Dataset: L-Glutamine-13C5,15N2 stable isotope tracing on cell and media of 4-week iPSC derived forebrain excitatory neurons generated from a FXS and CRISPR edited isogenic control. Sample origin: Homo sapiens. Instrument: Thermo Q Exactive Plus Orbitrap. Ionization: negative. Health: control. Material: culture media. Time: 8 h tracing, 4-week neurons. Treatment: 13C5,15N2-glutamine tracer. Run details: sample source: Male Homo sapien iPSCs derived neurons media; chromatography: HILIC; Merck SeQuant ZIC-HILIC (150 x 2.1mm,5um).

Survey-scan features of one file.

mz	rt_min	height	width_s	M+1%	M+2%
376.102	8.09	1.3e5	26	-	-
117.055	8.09	1.1e5	6	-	-
305.099	8.09	1.0e5	10	-	-
90.970	8.09	9.7e4	9	-	-
265.019	8.09	9.6e4	22	-	-
154.086	8.09	8.6e4	13	-	-
180.067	8.09	8.6e4	7	-	-
144.066	8.12	4.6e5	34	-	-
190.056	8.12	1.8e5	28	-	-
265.084	8.12	9.6e4	14	-	-
149.071	8.12	8.2e4	6	-	-
231.062	8.14	4.5e5	28	-	-
146.035	8.14	4.3e5	13	-	-
184.062	8.14	3.7e5	14	-	-
133.045	8.14	3.0e5	16	-	-
94.003	8.14	2.7e5	13	-	-
146.054	8.14	2.0e5	14	-	-
142.040	8.14	1.9e5	9	-	-
158.071	8.14	1.6e5	14	-	-
243.062	8.14	1.5e5	18	-	-
321.108	8.14	1.3e5	12	-	-
103.047	8.14	1.2e5	20	-	-
123.044	8.14	1.0e5	13	-	-
105.050	8.14	8.5e4	13	-	-
90.008	8.17	7.7e5	13	-	-
116.024	8.17	3.7e5	14	-	-
150.058	8.17	2.4e5	11	-	-
165.077	8.17	2.3e5	13	-	-
169.051	8.17	2.0e5	11	-	-
488.162	8.17	1.9e5	11	-	-
98.035	8.17	1.6e5	13	-	-
489.163	8.17	1.0e5	13	44	-
275.089	8.17	1.0e5	22	-	-
92.032	8.17	1.0e5	9	-	-
126.019	8.17	8.9e4	9	-	-
294.111	8.17	8.3e4	7	-	-
78.958	8.19	4.0e5	9	-	-
185.082	8.19	2.8e5	14	-	-
104.061	8.19	2.5e5	14	-	-
172.070	8.19	1.1e5	10	-	-
